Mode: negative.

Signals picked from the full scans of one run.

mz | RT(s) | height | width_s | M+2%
489.943 | 295 | 1.8e1 | 5 | -
121.027 | 295 | 1.4e1 | 4 | -
1450.129 | 295 | 9.1e0 | 3 | -
695.144 | 295 | 5.8e1 | 3 | -
739.052 | 295 | 5.7e1 | 4 | -
357.133 | 295 | 5.1e1 | 4 | -
562.115 | 295 | 4.4e1 | 4 | -
429.113 | 295 | 3.4e1 | 2 | -
150.031 | 295 | 2.3e1 | 5 | -
777.052 | 295 | 2.3e1 | 4 | -
441.959 | 295 | 2.1e1 | 5 | -
170.835 | 295 | 1.7e1 | 5 | -
357.128 | 296 | 4.7e1 | 6 | -
467.927 | 296 | 2.4e1 | 4 | -
203.073 | 296 | 2.2e1 | 8 | -
723.116 | 296 | 1.8e1 | 5 | -
619.047 | 296 | 1.3e1 | 3 | -
447.122 | 296 | 3.6e1 | 3 | -
766.013 | 296 | 3.3e1 | 4 | -
823.294 | 296 | 3.3e1 | 4 | -
351.015 | 296 | 2.9e1 | 5 | -
463.127 | 296 | 1.8e1 | 4 | -
487.965 | 296 | 1.7e1 | 2 | -
473.968 | 296 | 1.7e1 | 4 | -
501.902 | 297 | 2.8e1 | 5 | -
153.051 | 297 | 1.2e1 | 3 | -
468.173 | 297 | 2.2e1 | 4 | -
555.922 | 297 | 1.8e1 | 4 | -
509.912 | 297 | 1.5e1 | 2 | -
537.313 | 298 | 1.2e1 | 4 | -
163.040 | 298 | 4.2e1 | 5 | -
455.032 | 298 | 3.5e1 | 4 | -
428.964 | 298 | 2.0e1 | 5 | -
135.015 | 298 | 1.5e1 | 8 | -
1126.050 | 299 | 3.4e1 | 5 | -
695.137 | 299 | 3.2e1 | 6 | -
357.137 | 299 | 3.1e1 | 3 | -
711.145 | 299 | 3.0e1 | 4 | -
429.097 | 299 | 2.3e1 | 3 | -
1124.073 | 299 | 1.9e1 | 3 | -
1128.054 | 299 | 1.9e1 | 4 | -
780.054 | 299 | 1.8e1 | 3 | -
673.202 | 299 | 7.3e0 | 2 | -
526.002 | 299 | 5.3e1 | 3 | -
421.983 | 299 | 4.7e1 | 3 | -
533.164 | 299 | 4.6e1 | 4 | -
134.019 | 299 | 4.3e1 | 8 | -
143.950 | 299 | 3.7e1 | 3 | -
187.940 | 299 | 3.4e1 | 5 | -
769.042 | 299 | 2.2e1 | 4 | -
231.932 | 299 | 2.0e1 | 5 | -
420.985 | 300 | 4.7e1 | 4 | -
1125.080 | 300 | 2.8e1 | 4 | -
767.033 | 300 | 2.3e1 | 3 | -
777.054 | 300 | 1.6e1 | 2 | -
845.245 | 301 | 1.4e1 | 5 | -
617.270 | 301 | 1.1e1 | 4 | -
776.035 | 301 | 7.1e0 | 3 | -
419.122 | 301 | 1.2e1 | 4 | -
754.213 | 302 | 7.4e0 | 5 | -
809.300 | 303 | 2.1e1 | 5 | -
793.306 | 303 | 9.1e0 | 3 | -
447.102 | 303 | 2.0e1 | 3 | -
753.208 | 304 | 2.3e1 | 4 | -
499.172 | 304 | 1.4e1 | 3 | -
575.278 | 304 | 4.1e0 | 3 | -
619.119 | 304 | 1.7e1 | 4 | -
341.100 | 304 | 8.1e0 | 4 | -
358.141 | 305 | 2.3e1 | 4 | -
520.188 | 305 | 1.6e1 | 4 | -
563.124 | 305 | 1.2e1 | 5 | -
824.303 | 305 | 1.0e1 | 6 | -
168.840 | 305 | 1.0e1 | 6 | -
162.844 | 305 | 5.1e0 | 5 | -
795.261 | 305 | 1.3e1 | 6 | -
537.322 | 305 | 1.2e1 | 6 | -
114.932 | 305 | 5.1e0 | 4 | -
389.118 | 306 | 4.1e1 | 7 | -
808.282 | 306 | 1.7e1 | 6 | -
633.266 | 306 | 1.3e1 | 4 | -
119.048 | 307 | 2.0e1 | 4 | -
532.089 | 307 | 9.1e0 | 3 | -
766.060 | 307 | 6.8e0 | 4 | -
427.192 | 307 | 3.2e1 | 4 | -
207.031 | 307 | 3.1e1 | 3 | -
563.146 | 307 | 1.2e1 | 6 | -
591.180 | 308 | 1.9e1 | 5 | -
173.874 | 308 | 7.1e0 | 5 | -
409.181 | 308 | 3.4e1 | 5 | -
367.176 | 308 | 2.1e1 | 3 | -
170.837 | 308 | 1.6e1 | 2 | -
851.285 | 308 | 1.1e1 | 4 | -
981.364 | 308 | 1.0e1 | 3 | -
351.157 | 309 | 2.3e1 | 6 | -
998.371 | 309 | 7.1e0 | 6 | -
628.090 | 309 | 6.1e0 | 5 | -
535.304 | 310 | 1.8e1 | 4 | -
102.946 | 311 | 1.6e1 | 12 | -
515.132 | 311 | 2.0e1 | 6 | -
440.157 | 311 | 1.8e1 | 4 | -
695.148 | 311 | 1.0e1 | 5 | -
853.303 | 311 | 8.4e0 | 6 | -
353.097 | 312 | 3.9e1 | 6 | -
535.315 | 312 | 2.2e1 | 6 | -
115.917 | 312 | 1.3e1 | 8 | -
136.873 | 312 | 9.1e0 | 7 | -
371.112 | 313 | 2.9e1 | 3 | -
578.151 | 313 | 2.2e1 | 4 | -
101.024 | 313 | 8.1e0 | 5 | -
622.062 | 313 | 9.1e0 | 4 | -
537.327 | 315 | 1.1e1 | 4 | -
837.280 | 316 | 1.0e1 | 5 | -
162.980 | 317 | 8.5e0 | 5 | -
174.831 | 317 | 8.1e0 | 6 | -
730.040 | 317 | 1.5e1 | 4 | -
168.836 | 317 | 1.5e1 | 8 | -
103.923 | 317 | 9.1e0 | 14 | -
576.993 | 318 | 3.5e1 | 3 | -
825.307 | 318 | 9.1e0 | 8 | -
100.931 | 318 | 9.1e0 | 4 | -
706.073 | 318 | 5.1e0 | 3 | -
427.097 | 319 | 2.1e1 | 9 | -
134.871 | 319 | 1.2e1 | 2 | -
195.063 | 319 | 1.7e1 | 2 | -
145.931 | 319 | 8.1e0 | 6 | -
136.867 | 319 | 7.1e0 | 8 | -
559.293 | 319 | 7.1e0 | 4 | -
223.055 | 320 | 4.1e1 | 5 | -
535.141 | 320 | 1.6e1 | 3 | -
401.109 | 320 | 1.6e1 | 4 | -
441.163 | 320 | 1.0e1 | 4 | -
875.253 | 320 | 2.4e1 | 5 | -
468.141 | 320 | 2.3e1 | 5 | -
797.288 | 320 | 2.0e1 | 3 | -
746.313 | 320 | 1.4e1 | 6 | -
112.987 | 320 | 9.1e0 | 6 | -
162.838 | 321 | 1.1e1 | 6 | -
125.873 | 321 | 1.0e1 | 7 | -
127.871 | 321 | 8.4e0 | 6 | -
118.994 | 321 | 8.1e0 | 5 | -
678.127 | 322 | 2.4e1 | 4 | -
102.949 | 322 | 2.2e1 | 29 | -
468.028 | 322 | 2.1e1 | 4 | -
823.312 | 322 | 1.9e1 | 4 | -
890.213 | 323 | 1.0e1 | 5 | -
503.180 | 323 | 1.2e1 | 6 | -
179.103 | 324 | 2.9e1 | 6 | -
417.152 | 324 | 4.2e1 | 4 | -
134.987 | 324 | 1.0e1 | 5 | -
385.140 | 325 | 3.3e1 | 5 | -
484.064 | 325 | 3.4e1 | 4 | -
805.293 | 325 | 1.8e1 | 3 | -
117.930 | 325 | 1.2e1 | 5 | -
800.213 | 325 | 1.0e1 | 4 | -
367.102 | 326 | 3.7e1 | 3 | -
179.106 | 326 | 2.9e1 | 6 | -
695.080 | 326 | 1.9e1 | 4 | -
683.061 | 326 | 1.8e1 | 4 | -
807.999 | 326 | 1.5e1 | 3 | -
183.010 | 326 | 1.0e1 | 6 | -
1236.285 | 326 | 2.1e1 | 5 | -
716.058 | 326 | 2.0e1 | 5 | -
734.115 | 326 | 1.6e1 | 3 | -
606.145 | 326 | 1.5e1 | 2 | -
939.345 | 326 | 5.5e0 | 4 | -
846.069 | 326 | 4.1e0 | 4 | -
215.029 | 327 | 3.7e1 | 5 | -
205.047 | 327 | 1.2e1 | 3 | -
173.875 | 327 | 1.1e1 | 5 | -
352.142 | 327 | 9.1e0 | 6 | -
277.068 | 327 | 2.0e1 | 3 | -
682.348 | 327 | 1.2e1 | 4 | -
688.098 | 327 | 6.1e0 | 5 | -
613.137 | 328 | 2.3e1 | 4 | -
837.029 | 328 | 1.2e1 | 4 | -
134.870 | 328 | 1.1e1 | 6 | -
731.053 | 328 | 1.5e1 | 5 | -
682.061 | 328 | 1.0e1 | 4 | -
743.079 | 328 | 9.9e0 | 4 | -
454.187 | 328 | 7.1e0 | 4 | -
168.838 | 329 | 1.3e1 | 3 | -
660.265 | 330 | 1.0e1 | 6 | -
101.937 | 330 | 9.1e0 | 4 | -
760.261 | 330 | 8.1e0 | 6 | -
988.331 | 330 | 5.1e0 | 4 | -
730.057 | 330 | 1.6e1 | 4 | -
349.078 | 330 | 8.1e0 | 4 | -
174.875 | 330 | 7.6e0 | 4 | -
162.843 | 330 | 7.3e0 | 4 | -
823.316 | 331 | 1.5e1 | 3 | -
501.157 | 332 | 3.7e1 | 5 | -
385.140 | 332 | 2.1e1 | 5 | -
759.238 | 332 | 1.9e1 | 6 | -
115.923 | 332 | 1.5e1 | 3 | -
170.830 | 332 | 1.7e1 | 8 | -
221.113 | 332 | 1.7e1 | 2 | -
822.310 | 332 | 6.1e0 | 6 | -
135.898 | 332 | 5.1e0 | 5 | -
562.287 | 332 | 4.1e0 | 4 | -
993.292 | 332 | 4.1e0 | 6 | -
